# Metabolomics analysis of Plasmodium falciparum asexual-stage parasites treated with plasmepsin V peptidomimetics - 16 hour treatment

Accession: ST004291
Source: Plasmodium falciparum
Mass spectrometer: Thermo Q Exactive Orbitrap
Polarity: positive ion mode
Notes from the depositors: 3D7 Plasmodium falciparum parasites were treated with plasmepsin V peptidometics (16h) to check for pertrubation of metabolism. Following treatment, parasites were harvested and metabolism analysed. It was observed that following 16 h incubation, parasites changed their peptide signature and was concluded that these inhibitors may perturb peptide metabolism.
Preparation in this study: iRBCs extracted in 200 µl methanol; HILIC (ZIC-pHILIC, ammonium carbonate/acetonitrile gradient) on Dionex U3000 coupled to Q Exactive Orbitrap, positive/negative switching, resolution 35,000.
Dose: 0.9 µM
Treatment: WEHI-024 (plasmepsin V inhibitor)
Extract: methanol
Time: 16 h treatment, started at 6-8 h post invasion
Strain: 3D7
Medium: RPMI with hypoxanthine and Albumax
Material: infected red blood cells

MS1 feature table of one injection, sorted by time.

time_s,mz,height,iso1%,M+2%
992,795.597,4.1e4,52,-
993,714.627,7.3e4,-,-
993,678.654,5.8e4,-,-
993,370.753,4.8e4,-,-
993,302.899,4.8e4,-,-
995,1014.490,3.7e4,-,-
995,462.850,3.6e4,-,-
995,726.636,3.6e4,-,-
995,583.666,3.4e4,-,-
996,713.625,3.1e4,-,-
997,676.656,9.3e4,34,-
997,400.243,5.9e4,-,-
997,414.739,4.4e4,-,-
997,514.712,3.5e4,-,-
997,834.566,3.4e4,-,-
997,285.743,3.1e4,-,-
998,738.656,8.7e4,-,-
998,405.009,4.5e4,-,-
999,576.699,7.5e4,-,-
999,626.680,3.5e4,-,-
999,642.972,3.1e4,-,-
1000,638.700,1.5e5,-,-
1000,584.089,1.4e5,-,-
1000,605.018,6.2e4,-,-
1000,340.190,6.1e4,38,-
1000,498.401,4.9e4,-,-
1000,453.237,3.9e4,-,-
1000,227.138,3.9e4,-,-
1000,212.061,3.7e4,-,-
1000,277.730,3.5e4,-,-
1000,304.161,3.3e4,-,-
1000,291.130,3.3e4,-,-
1000,294.206,3.0e4,-,-
1002,416.739,3.3e4,-,-
1003,452.359,4.6e4,-,-
1003,231.185,3.5e4,-,-
1003,265.180,3.2e4,-,-
1004,280.162,3.2e4,-,-
1006,462.349,5.5e4,-,-
1006,310.243,4.9e4,-,-
1007,545.709,3.1e4,-,-
1011,279.686,1.7e5,-,-
1011,340.325,4.8e4,-,-
1011,265.886,3.6e4,-,-
1011,227.211,3.5e4,-,-
1011,236.181,3.1e4,-,-
1011,660.683,3.1e4,-,-
1012,372.544,1.2e5,38,-
1013,744.081,9.5e4,-,-
1013,337.171,5.0e4,-,-
1013,212.116,3.2e4,-,-
1013,167.053,3.1e4,-,-
1014,229.181,8.6e4,-,-
1014,360.813,3.0e4,-,-
1015,326.281,3.9e4,-,-
1016,280.187,5.1e4,-,-
1016,622.726,4.3e4,-,-
1017,243.143,1.1e5,-,-
1018,261.037,6.7e4,-,-
1018,298.993,6.7e4,-,-
1018,351.250,4.8e4,-,-
1019,278.063,6.4e4,-,-
1019,484.276,4.2e4,-,-
1020,336.948,6.1e4,-,-
1020,406.720,3.1e4,-,-
1021,216.868,5.8e4,-,-
1021,203.052,4.3e4,-,-
1021,130.966,3.9e4,-,-
1021,239.127,3.7e4,-,-
1021,453.429,3.2e4,-,-
1022,94.929,2.5e5,-,-
1022,227.152,5.5e4,-,-
1022,212.074,5.3e4,-,-
1022,340.717,4.4e4,-,-
1023,128.070,3.9e4,-,-
1024,332.257,3.7e4,-,-
1024,277.730,3.4e4,-,-
1024,290.800,3.4e4,-,-
1026,251.164,6.7e4,-,-
1026,340.293,6.2e4,-,-
1026,227.199,6.0e4,-,-
1026,374.155,5.2e4,-,-
1026,169.086,3.7e4,-,-
1026,280.162,3.6e4,-,-
1028,250.843,7.0e4,-,-
1028,298.813,5.5e4,-,-
1028,332.789,5.3e4,-,-
1028,158.154,4.1e4,-,-
1029,310.829,6.7e4,-,-
1029,176.894,4.4e4,-,-
1031,334.788,3.2e4,-,-
1032,286.820,3.5e4,-,-
1033,234.833,4.2e4,-,-
1035,177.050,1.9e5,-,-
1036,160.901,1.5e5,-,-
1036,551.924,3.1e4,-,-
1037,194.877,7.9e4,-,-
1038,215.006,1.2e5,-,-
1038,134.045,7.7e4,-,-
1038,169.086,3.2e4,-,-
1039,209.068,1.0e5,-,-
1039,143.154,4.0e4,-,-
1039,174.112,3.3e4,-,-
1039,764.976,3.1e4,-,-
1040,415.992,7.3e4,-,-
1040,175.119,3.4e4,-,-
1041,378.036,1.7e5,16,13
1041,728.026,4.0e4,-,-
1041,1070.312,3.8e4,-,-
1041,362.062,3.3e4,-,-
1043,346.046,1.8e5,-,-
1043,711.049,7.3e4,-,-
1043,729.023,5.4e4,-,-
1043,227.199,5.3e4,-,-
1043,691.066,5.1e4,-,-
1043,265.885,4.3e4,-,-
1043,194.032,3.7e4,-,-
1043,304.248,3.6e4,-,-
1044,824.997,5.2e4,-,-
1044,212.116,4.8e4,-,-
1044,908.258,3.4e4,-,-
1044,213.177,3.4e4,-,-
1045,484.275,9.0e4,-,-
1045,326.056,5.5e4,-,-
1046,689.067,1.6e5,32,-
1046,727.024,1.1e5,-,-
1046,673.095,7.8e4,18,-
1046,787.043,6.1e4,-,-
1046,749.081,3.3e4,-,-
1047,221.042,3.4e4,-,-
1048,635.139,1.5e5,31,-
1048,383.216,3.8e4,-,-
1048,217.180,3.1e4,-,-
1049,347.166,1.1e5,-,-
1049,484.116,5.1e4,-,-
1050,230.853,5.6e4,-,-
1050,212.074,5.1e4,-,-
1050,227.151,5.0e4,-,-
1051,163.075,3.5e4,-,-
1053,187.000,1.5e5,-,-
1053,453.409,6.1e4,-,-
1053,243.074,4.8e4,-,-
1053,208.982,3.5e4,-,-
1054,262.912,4.7e4,-,-
1055,97.991,8.9e4,-,-
1055,196.878,8.5e4,-,-
1055,319.160,7.6e4,-,-
1055,462.349,5.6e4,-,-
1055,250.188,5.2e4,-,-
1055,247.166,4.8e4,-,-
1055,265.886,4.3e4,-,-
1055,272.233,3.9e4,-,-
1056,205.118,6.7e4,-,-
1056,204.027,4.2e4,-,-
1056,294.855,3.6e4,-,-
1057,224.956,8.1e4,-,-
1057,246.938,3.6e4,-,-
1059,351.250,5.1e4,-,-
1059,227.212,3.3e4,-,-
1060,342.265,4.0e4,-,-
1061,222.112,4.8e4,-,-
1061,214.879,3.7e4,-,-
1062,212.058,3.7e4,-,-
1062,112.931,3.5e4,-,-
1063,302.565,5.3e4,56,-
1063,340.315,5.1e4,-,-
1063,218.110,5.1e4,-,-
1064,497.336,3.6e4,-,-
1065,299.712,3.4e4,-,-
1066,262.139,7.5e4,-,-
1066,233.924,3.7e4,-,-
1067,195.065,4.5e4,-,-
1067,249.071,4.4e4,-,-
1067,244.201,4.4e4,-,-
1069,508.002,6.3e4,-,-
1069,453.257,3.3e4,-,-
1072,340.327,7.1e4,44,-
1072,453.448,3.7e4,-,-
1072,212.068,3.2e4,-,-
1073,158.922,6.9e4,-,-
1073,178.903,5.5e4,-,-
1073,180.904,4.1e4,-,-
1073,142.948,4.1e4,-,-
1073,290.145,3.7e4,-,-
1073,526.373,3.4e4,76,-
1074,227.151,4.4e4,-,-
1074,234.869,4.4e4,-,-
1074,340.717,3.8e4,-,-
1074,412.795,3.3e4,-,-
1074,218.895,3.1e4,-,-
1075,430.124,5.0e4,-,-
1076,312.217,4.0e4,-,-
1076,224.100,3.2e4,-,-
1078,227.199,5.6e4,-,-
1078,144.927,5.5e4,-,-
1079,340.327,6.3e4,-,-
1079,330.073,4.9e4,-,-
1079,199.169,4.4e4,-,-
1080,340.203,6.1e4,36,-
1080,212.128,3.6e4,-,-
1080,453.448,3.4e4,-,-
1080,430.627,3.2e4,-,-
1082,177.957,4.8e4,-,-
1082,342.265,3.6e4,-,-
1082,196.133,3.2e4,-,-
1084,217.950,3.5e4,-,-
1085,97.991,1.4e5,-,-
1085,340.293,6.8e4,-,-
1085,218.984,6.4e4,-,-
1085,162.929,3.3e4,-,-
1086,453.409,5.5e4,-,-
1090,682.517,3.3e4,-,-
1091,268.104,7.5e4,-,-
1091,190.971,5.4e4,-,-
1091,193.143,4.2e4,-,-
1091,195.968,3.6e4,-,-
1093,97.991,1.3e5,-,-
1093,168.989,1.1e5,-,-
1093,172.097,3.2e4,-,-
1095,340.189,5.9e4,-,-
1095,340.315,4.9e4,-,-
1095,453.428,3.9e4,-,-
1095,186.016,3.3e4,-,-
1097,398.324,4.2e4,-,-
1098,173.081,5.9e4,-,-
1098,130.966,3.8e4,-,-
1098,196.105,3.2e4,-,-
1099,400.243,5.2e4,-,-
1099,135.101,3.3e4,-,-
1100,145.097,3.4e4,-,-
1100,332.257,3.3e4,-,-
1101,104.070,6.5e4,-,-
1102,188.115,9.2e4,-,-
1102,327.008,5.0e4,-,-
1102,174.886,4.0e4,-,-
1102,375.223,3.9e4,-,-
1102,294.835,3.3e4,-,-
1106,351.250,4.5e4,-,-
1107,340.326,6.3e4,-,-
1107,226.180,4.8e4,-,-
1107,212.128,4.1e4,-,-
1107,148.060,3.4e4,-,-
1108,310.086,5.5e4,-,-
1108,310.243,3.7e4,-,-
1110,227.151,4.4e4,-,-
1110,132.065,3.3e4,-,-
1111,310.008,2.2e5,-,-
1111,513.977,8.1e4,-,-
1111,314.964,6.0e4,-,-
1111,491.994,4.7e4,-,-
1111,184.073,4.5e4,-,-
1111,162.076,4.3e4,-,-
1111,292.982,4.1e4,-,-
1112,358.071,6.5e4,-,-
1112,257.152,4.9e4,-,-
1112,400.039,4.6e4,-,-
1112,212.078,3.8e4,-,-
1112,733.124,3.2e4,-,-
1113,394.030,1.7e5,13,15
1113,285.241,1.5e5,-,-
1113,340.328,5.5e4,-,-
1113,132.102,5.3e4,-,-
1113,212.074,5.2e4,-,-
1113,330.938,4.3e4,-,-
1113,212.129,4.0e4,-,-
1113,340.179,3.9e4,-,-
1113,340.717,3.7e4,-,-
1113,213.177,3.6e4,-,-
1113,215.094,3.5e4,-,-
1114,378.057,2.5e5,14,-
1114,302.565,5.1e4,-,-
1114,177.948,3.4e4,-,-
1114,299.712,3.4e4,-,-
1114,498.005,3.3e4,-,-
1114,435.049,3.1e4,-,-
1115,340.293,6.0e4,-,-
1115,177.091,5.3e4,-,-
1115,711.142,4.1e4,-,-
1115,239.139,3.9e4,-,-
1115,163.133,3.8e4,-,-
1115,649.896,3.2e4,-,-
1117,416.012,6.0e4,-,-
1118,176.961,8.8e4,-,-
1118,392.286,5.9e4,-,-
1119,167.034,1.1e5,-,-
1119,453.465,3.6e4,-,-
1119,227.218,3.4e4,-,-
1119,278.861,3.1e4,-,-
1120,340.302,1.0e5,-,-
1120,453.410,7.1e4,-,-
1120,452.358,5.7e4,-,-
1120,340.191,5.1e4,-,-
1120,682.517,3.7e4,-,-
1120,212.116,3.6e4,-,-
1120,293.098,3.1e4,-,-
1120,302.898,3.1e4,-,-
1121,166.050,2.3e5,-,-
1121,276.196,7.9e4,-,-
1121,227.199,5.9e4,-,-
1121,236.985,5.1e4,-,-
1121,342.265,4.1e4,-,-
1121,227.138,3.6e4,-,-
1121,272.233,3.5e4,-,-
1121,304.248,3.3e4,-,-
1121,211.108,3.3e4,-,-
1122,218.974,9.2e4,-,-
1122,142.938,5.9e4,-,-
1122,260.000,3.5e4,-,-
1122,153.957,3.5e4,-,-
1122,195.958,3.3e4,-,-
1122,133.027,3.3e4,-,-
1123,292.941,6.5e4,-,-
1123,148.039,5.1e4,-,-
1123,349.891,3.2e4,-,-
1123,310.242,3.1e4,-,-
1123,199.930,3.1e4,-,-
1124,158.912,5.4e4,-,-
1124,340.293,5.3e4,-,-
1124,300.706,3.2e4,-,-
1125,326.280,4.0e4,-,-
1128,251.164,8.1e4,-,-
1128,277.179,3.3e4,-,-
1130,227.151,5.1e4,-,-
1130,340.315,4.9e4,-,-
1131,340.717,4.4e4,-,-
1131,212.074,4.2e4,-,-
1133,340.203,4.2e4,-,-
1133,227.212,3.0e4,-,-
1134,340.327,6.1e4,51,-
1134,340.178,6.0e4,-,-
1134,212.079,3.7e4,-,-
1134,453.448,3.3e4,-,-
1134,212.056,3.1e4,-,-
1135,330.073,4.6e4,-,-
1137,277.179,3.6e4,-,-
1140,342.265,4.9e4,-,-
1142,412.795,3.6e4,-,-
1143,424.102,1.0e5,13,-
1143,340.340,4.2e4,-,-
1143,123.040,3.2e4,-,-
1145,285.742,6.2e4,-,-
1145,227.151,4.7e4,-,-
1146,306.093,6.9e4,-,-
1147,280.162,3.1e4,-,-
1149,340.326,4.7e4,52,-
1149,277.731,3.5e4,-,-
1150,198.943,3.4e4,-,-
1150,453.446,3.1e4,-,-
1151,142.948,4.5e4,-,-
1153,453.409,6.3e4,-,-
1153,227.199,5.3e4,-,-
1153,340.203,5.0e4,-,-
1156,462.349,5.0e4,-,-
1157,97.991,1.7e5,-,-
1157,340.293,5.7e4,-,-
1157,340.315,5.0e4,-,-
1157,158.154,4.1e4,-,-
1157,453.428,3.1e4,-,-
1159,453.395,5.1e4,-,-
1159,183.065,4.7e4,-,-
1159,302.898,3.5e4,-,-
1159,175.119,3.4e4,-,-
1163,340.326,4.3e4,-,-
1163,221.117,3.1e4,-,-
1163,227.212,3.1e4,-,-
1168,215.094,3.5e4,-,-
1168,277.731,3.2e4,-,-
1168,430.125,3.2e4,-,-
1169,340.190,7.1e4,-,-
1169,340.340,6.1e4,-,-
1169,453.237,4.2e4,-,-
1169,453.429,3.9e4,-,-
1170,227.138,4.1e4,-,-
1170,132.102,3.7e4,-,-
1170,412.795,3.7e4,-,-
1173,277.179,3.2e4,-,-
1174,340.717,4.6e4,-,-
1174,326.280,3.9e4,-,-
1174,332.257,3.8e4,-,-
1175,178.903,5.3e4,-,-
1175,227.212,3.1e4,-,-
1176,123.055,3.5e4,-,-
1177,144.927,3.1e4,-,-
1178,218.984,7.0e4,-,-
1179,497.336,3.8e4,-,-
1181,340.203,4.9e4,-,-
1183,331.755,1.2e5,-,-
1183,234.077,8.2e4,-,-
1183,294.206,4.9e4,-,-
1183,340.339,4.4e4,-,-
1184,453.410,7.2e4,-,-
1185,343.306,1.0e5,-,-
1185,462.348,4.9e4,-,-
1186,227.151,4.6e4,-,-
1189,239.127,6.3e4,-,-
1189,177.091,4.3e4,-,-
1190,199.169,4.5e4,-,-
1193,453.395,3.6e4,-,-
1194,299.712,4.0e4,-,-
1194,196.105,3.2e4,-,-
